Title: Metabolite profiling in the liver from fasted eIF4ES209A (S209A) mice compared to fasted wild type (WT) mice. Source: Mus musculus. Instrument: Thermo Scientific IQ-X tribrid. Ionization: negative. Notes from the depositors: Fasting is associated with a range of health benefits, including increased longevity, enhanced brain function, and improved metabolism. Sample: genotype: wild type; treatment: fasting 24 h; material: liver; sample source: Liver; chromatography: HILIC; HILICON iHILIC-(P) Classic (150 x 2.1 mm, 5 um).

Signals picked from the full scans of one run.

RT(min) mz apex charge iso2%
4.99 311.698 4.8e4 - -
4.99 313.696 4.3e4 - -
4.99 324.987 4.2e4 - -
4.99 180.842 3.9e4 - -
4.99 543.119 3.8e4 - -
4.99 322.989 3.8e4 - -
4.99 178.844 3.4e4 - -
4.99 171.848 3.1e4 - -
4.99 161.009 2.8e4 - -
4.99 373.102 2.6e4 - -
4.99 226.997 1.5e4 - -
4.99 139.034 1.5e4 - -
4.99 130.101 1.4e4 - -
5.01 142.917 2.1e5 - -
5.01 140.919 2.0e5 - -
5.01 169.850 9.7e4 - -
5.01 252.935 5.6e4 - -
5.01 254.933 5.2e4 - -
5.01 221.067 5.0e4 - -
5.01 178.815 2.0e4 - -
5.01 377.049 1.8e4 - -
5.01 429.091 1.4e4 - -
5.04 130.093 1.1e5 - -
5.04 167.852 6.5e4 - -
5.04 110.985 5.5e4 - -
5.04 80.919 1.7e4 - -
5.04 80.918 1.5e4 - -
5.04 78.921 1.5e4 - -
5.04 78.920 1.4e4 - -
5.06 340.104 1.4e4 - -
5.09 199.072 1.3e5 1 11
5.09 168.078 1.2e5 - -
5.09 160.062 9.8e4 - -
5.09 376.119 9.7e4 1 -
5.09 282.111 2.5e4 - -
5.09 196.073 2.4e4 - -
5.09 260.096 2.0e4 - -
5.09 162.077 1.5e4 - -
5.09 308.187 1.3e4 - -
5.11 224.166 2.0e5 1 -
5.11 102.056 1.9e5 1 -
5.11 169.098 1.7e5 1 -
5.11 109.041 1.6e5 1 -
5.11 267.090 6.5e4 - -
5.11 149.046 5.9e4 - -
5.11 159.078 5.2e4 - -
5.11 118.051 5.2e4 - -
5.11 188.093 4.1e4 - -
5.11 176.093 3.8e4 - -
5.11 156.043 2.7e4 - -
5.11 267.095 2.2e4 - -
5.11 175.025 2.1e4 - -
5.11 375.166 2.1e4 - -
5.11 93.046 1.9e4 - -
5.11 134.082 1.8e4 - -
5.11 158.046 1.6e4 - -
5.11 501.232 1.5e4 - -
5.14 384.153 1.5e5 1 -
5.14 307.105 1.4e5 1 -
5.14 470.189 1.3e5 1 -
5.14 281.089 1.2e5 - -
5.14 769.312 9.6e4 1 -
5.14 184.098 9.3e4 1 -
5.14 278.125 6.4e4 1 -
5.14 855.349 6.4e4 1 -
5.14 142.999 5.9e4 - -
5.14 202.109 5.5e4 - -
5.14 158.119 4.7e4 - -
5.14 652.233 4.7e4 - -
5.14 128.072 3.4e4 - -
5.14 587.268 3.3e4 - -
5.14 160.098 2.8e4 - -
5.14 406.135 2.7e4 - -
5.14 121.051 2.7e4 - -
5.14 203.067 2.6e4 - -
5.14 86.025 2.1e4 - -
5.16 738.270 8.4e4 1 -
5.16 478.162 7.1e4 1 -
5.16 190.072 3.0e4 - -
5.16 173.046 2.9e4 - -
5.16 272.053 2.6e4 - -
5.19 123.902 1.1e5 - -
5.19 241.047 8.2e4 1 -
5.19 125.900 4.8e4 - -
5.19 889.257 3.6e4 1 -
5.19 289.056 3.3e4 - -
5.19 557.136 1.8e4 - -
5.21 131.085 2.5e4 - -
5.21 263.040 1.4e4 - -
5.24 76.238 5.2e4 - -
5.24 130.094 5.1e4 - -
5.24 76.239 3.5e4 - -
5.24 419.107 2.8e4 - -
5.24 130.095 2.2e4 - -
5.26 203.542 8.7e4 2 -
5.26 294.101 2.3e4 - -
5.26 301.141 2.1e4 - -
5.26 708.124 1.6e4 - -
5.26 441.089 1.3e4 - -
5.29 367.118 6.7e4 1 -
5.29 295.140 5.5e4 1 -
5.29 151.020 5.1e4 - -
5.29 170.997 4.5e4 - -
5.29 366.104 4.3e4 - -
5.29 337.044 4.2e4 - -
5.29 151.017 3.2e4 - -
5.29 300.128 2.1e4 - -
5.29 303.059 2.1e4 - -
5.29 406.183 1.3e4 - -
5.31 124.991 2.3e5 - -
5.31 88.988 1.7e5 - -
5.31 152.023 1.4e5 - -
5.31 243.062 1.3e5 - -
5.31 136.007 1.2e5 - -
5.31 166.018 1.2e5 - -
5.31 173.093 1.0e5 1 -
5.31 108.020 9.5e4 - -
5.31 121.030 9.2e4 - -
5.31 362.114 6.9e4 1 -
5.31 160.062 6.0e4 - -
5.31 305.029 5.1e4 - -
5.31 250.952 4.7e4 - -
5.31 116.929 4.6e4 - -
5.31 325.042 4.5e4 - -
5.31 304.036 4.5e4 - -
5.31 76.970 3.6e4 - -
5.31 96.960 3.3e4 - -
5.31 184.073 2.5e4 - -
5.31 79.957 2.3e4 - -
5.31 172.958 2.3e4 - -
5.31 100.004 2.0e4 - -
5.31 167.046 2.0e4 - -
5.31 270.946 2.0e4 - -
5.31 277.025 1.9e4 - -
5.31 157.062 1.8e4 - -
5.31 685.134 1.5e4 - -
5.31 232.950 1.3e4 - -
5.34 199.098 7.6e4 1 -
5.34 196.029 7.2e4 - -
5.34 282.110 6.4e4 - -
5.34 215.056 5.5e4 1 -
5.34 100.040 4.0e4 - -
5.34 254.015 2.6e4 - -
5.34 425.125 2.3e4 - -
5.34 229.072 2.2e4 - -
5.34 214.022 2.1e4 - -
5.34 134.028 2.0e4 - -
5.34 99.045 2.0e4 - -
5.34 267.135 2.0e4 - -
5.34 345.023 1.6e4 - -
5.34 231.124 1.6e4 - -
5.36 256.119 3.0e4 - -
5.36 173.082 1.5e4 - -
5.36 236.005 1.4e4 - -
5.39 165.019 1.9e5 1 -
5.39 113.025 6.2e4 - -
5.39 199.038 5.7e4 - -
5.39 286.130 3.9e4 - -
5.39 223.082 2.7e4 - -
5.39 444.121 1.8e4 - -
5.39 201.035 1.7e4 - -
5.42 101.024 1.5e5 1 -
5.42 171.066 1.3e5 1 -
5.42 140.072 1.3e5 - -
5.42 206.067 6.2e4 - -
5.42 127.077 3.7e4 - -
5.42 192.034 2.2e4 - -
5.42 185.082 1.8e4 - -
5.44 202.109 1.5e5 1 -
5.44 83.014 4.8e4 - -
5.44 314.161 4.6e4 1 -
5.44 390.134 4.2e4 1 -
5.44 228.135 3.9e4 - -
5.44 187.085 3.2e4 - -
5.44 218.067 2.5e4 - -
5.44 418.129 2.1e4 - -
5.44 146.082 1.8e4 - -
5.47 242.044 1.4e5 1 -
5.47 91.030 8.3e4 - -
5.47 100.986 2.9e4 - -
5.47 365.136 2.2e4 - -
5.47 95.980 1.3e4 - -
5.49 123.902 1.2e5 - -
5.49 222.098 5.5e4 - -
5.49 125.900 5.0e4 - -
5.49 230.103 4.8e4 - -
5.49 96.009 3.7e4 - -
5.49 283.079 2.7e4 - -
5.49 233.078 2.0e4 - -
5.49 255.110 1.8e4 - -
5.49 127.897 1.6e4 - -
5.49 450.225 1.5e4 - -
5.49 374.086 1.5e4 - -
5.52 105.019 1.3e5 - -
5.52 124.007 6.1e4 - -
5.52 371.103 3.4e4 - -
5.52 414.171 2.7e4 - -
5.52 248.114 1.9e4 - -
5.52 394.147 1.8e4 - -
5.52 324.112 1.8e4 - -
5.52 410.114 1.8e4 - -
5.52 225.065 1.7e4 - -
5.52 305.020 1.5e4 - -
5.52 333.131 1.5e4 - -
5.52 159.093 1.4e4 - -
5.52 103.042 1.3e4 - -
5.54 270.146 3.3e4 - -
5.54 136.040 1.7e4 - -
5.54 225.099 1.7e4 - -
5.54 358.187 1.6e4 - -
5.54 116.051 1.6e4 - -
5.54 261.041 1.3e4 - -
5.57 177.040 2.2e5 1 10
5.57 259.130 1.8e5 1 -
5.57 154.051 1.4e5 1 -
5.57 110.061 1.0e5 - -
5.57 302.088 5.6e4 - -
5.57 334.108 2.5e4 - -
5.57 344.147 2.0e4 - -
5.57 363.141 1.7e4 - -
5.60 495.119 1.4e5 1 -
5.60 348.087 1.3e5 1 -
5.60 302.055 1.1e5 - -
5.60 217.108 1.0e5 1 -
5.60 127.051 8.0e4 - -
5.60 173.540 8.0e4 2 -
5.60 242.078 7.8e4 - -
5.60 111.056 4.4e4 - -
5.60 129.067 4.3e4 - -
5.60 197.082 2.7e4 - -
5.60 211.073 2.4e4 - -
5.60 174.054 1.8e4 - -
5.60 231.016 1.4e4 - -
5.62 132.067 1.9e5 1 -
5.62 268.094 9.6e4 1 -
5.62 319.097 7.6e4 1 -
5.62 204.051 7.0e4 - -
5.62 213.017 6.2e4 - -
5.62 382.083 4.6e4 1 -
5.62 704.149 3.7e4 1 -
5.62 404.168 2.4e4 - -
5.62 215.014 2.2e4 - -
5.62 173.048 2.1e4 - -
5.62 405.145 1.5e4 - -
5.65 390.098 3.6e4 - -
5.65 287.089 3.4e4 - -
5.65 365.084 2.1e4 - -
5.65 278.055 2.0e4 - -
5.65 124.040 1.7e4 - -
5.65 613.303 1.4e4 - -
5.65 392.168 1.4e4 - -
5.67 132.030 1.6e5 - -
5.67 152.535 7.9e4 2 -
5.67 293.114 3.9e4 - -
5.67 254.034 3.5e4 - -
5.67 286.130 2.3e4 - -
5.67 228.124 2.1e4 - -
5.67 229.108 1.6e4 - -
5.67 408.095 1.4e4 - -
5.70 362.103 2.4e5 1 -
5.70 275.089 2.7e4 - -
5.70 153.031 2.2e4 - -
5.70 203.067 2.1e4 - -
5.70 244.119 2.0e4 - -
5.70 350.146 1.8e4 - -
5.70 296.081 1.5e4 - -
5.72 169.834 1.9e5 - -
5.72 290.099 1.8e5 1 -
5.72 167.837 1.4e5 - -
5.72 136.863 1.4e5 - -
5.72 360.087 1.1e5 1 -
5.72 171.831 9.6e4 - -
5.72 189.004 7.4e4 - -
5.72 91.030 5.6e4 - -
5.72 281.124 5.2e4 - -
5.72 305.081 5.2e4 - -
5.72 93.045 4.5e4 - -
5.72 290.107 3.9e4 - -
5.72 166.018 3.7e4 - -
5.72 370.083 3.4e4 - -
5.72 346.126 2.6e4 - -
5.72 138.860 2.4e4 - -
5.72 363.130 2.3e4 - -
5.72 84.009 2.3e4 - -
5.72 273.073 2.2e4 - -
5.72 173.829 2.1e4 - -
5.72 225.055 1.8e4 - -
5.72 185.057 1.6e4 - -
5.72 370.021 1.5e4 - -
5.72 197.808 1.5e4 - -
5.75 338.109 1.5e5 1 -
5.75 87.009 1.4e5 - -
5.75 71.014 1.2e5 - -
5.75 242.044 1.2e5 1 30
5.75 119.035 1.1e5 - -
5.75 187.072 9.7e4 - -
5.75 145.062 9.4e4 - -
5.75 321.130 9.1e4 - -
5.75 300.040 8.2e4 - -
5.75 195.051 7.7e4 - -
5.75 112.988 7.5e4 - -
5.75 92.928 6.9e4 - -
5.75 205.083 6.9e4 - -
5.75 310.097 5.6e4 - -
5.75 277.104 5.5e4 - -
5.75 241.083 4.5e4 - -
5.75 196.065 4.5e4 - -
5.75 396.098 3.7e4 - -
5.75 206.031 3.5e4 - -
5.75 304.086 3.2e4 - -
5.75 171.103 3.1e4 - -
5.75 162.023 3.0e4 - -
5.75 88.004 2.6e4 - -
5.75 228.010 2.4e4 - -
5.75 190.036 2.2e4 - -
5.75 175.025 2.1e4 - -
5.75 125.097 1.9e4 - -
5.75 259.119 1.8e4 - -
5.75 250.093 1.8e4 - -
5.75 203.104 1.4e4 - -
5.75 185.022 1.4e4 - -
5.75 243.146 1.3e4 - -
5.77 159.066 1.9e5 1 -
5.77 157.098 1.4e5 - -
5.77 302.161 1.1e5 1 -
5.77 202.083 8.4e4 - -
5.77 269.055 6.0e4 - -
5.77 184.109 5.8e4 1 -
5.77 242.103 5.6e4 - -
5.77 202.120 5.6e4 - -
5.77 236.060 4.2e4 - -
5.77 212.023 3.4e4 - -
5.77 192.051 3.2e4 - -
5.77 173.016 2.9e4 - -
5.77 196.048 2.8e4 - -
5.77 260.089 2.6e4 - -
5.77 246.110 2.4e4 - -
5.77 103.999 2.4e4 - -
5.77 338.138 2.0e4 - -
5.77 132.946 1.8e4 - -
5.77 271.052 1.8e4 - -
5.77 388.067 1.7e4 - -
5.77 233.078 1.7e4 - -
5.77 230.078 1.3e4 - -
5.80 226.039 1.8e5 1 4
5.80 189.040 9.9e4 - -
5.80 371.103 7.8e4 - -
5.80 146.082 7.2e4 - -
5.80 94.925 4.6e4 - -
5.80 135.033 4.5e4 - -
5.80 135.035 3.9e4 - -
5.80 215.033 3.7e4 - -
5.80 222.098 3.7e4 - -
5.80 201.088 3.6e4 - -
5.80 190.072 3.6e4 - -
5.80 135.036 2.6e4 - -
5.80 302.066 2.4e4 - -
5.80 173.013 2.3e4 - -
5.80 242.115 2.2e4 - -
5.80 208.935 2.2e4 - -
5.80 172.062 2.1e4 - -
5.80 152.029 1.8e4 - -
5.80 201.053 1.4e4 - -
5.82 258.075 2.1e5 1 34
5.82 117.019 1.2e5 - -
5.82 75.009 1.2e5 - -
5.82 463.151 1.2e5 1 -
5.82 298.060 1.1e5 1 -
5.82 224.981 6.3e4 - -
5.82 172.001 5.0e4 - -
5.82 204.999 4.7e4 - -
5.82 133.014 4.7e4 - -
5.82 554.204 4.1e4 1 -
5.82 242.991 3.7e4 - -
5.82 290.088 3.3e4 - -
5.82 235.022 2.8e4 - -
5.82 206.067 2.8e4 - -
5.82 226.979 2.2e4 - -
5.82 374.157 2.0e4 - -
5.82 251.077 1.8e4 - -
5.82 308.081 1.6e4 - -
5.82 398.114 1.5e4 - -
5.82 108.902 1.5e4 - -
5.82 124.988 1.4e4 - -
5.82 189.052 1.3e4 - -
5.85 124.007 8.3e4 - -
5.85 115.004 5.3e4 - -
5.85 269.009 4.9e4 - -
5.85 116.983 3.8e4 - -
5.85 118.051 3.7e4 - -
5.85 247.014 2.7e4 - -
5.85 144.030 2.3e4 - -
5.85 163.031 2.1e4 - -
5.85 417.180 2.0e4 - -
5.85 306.051 1.8e4 - -
5.88 114.020 7.5e4 - -
5.88 272.994 4.1e4 - -
5.88 270.065 3.2e4 - -
5.88 162.041 2.7e4 - -
5.88 273.109 2.4e4 - -
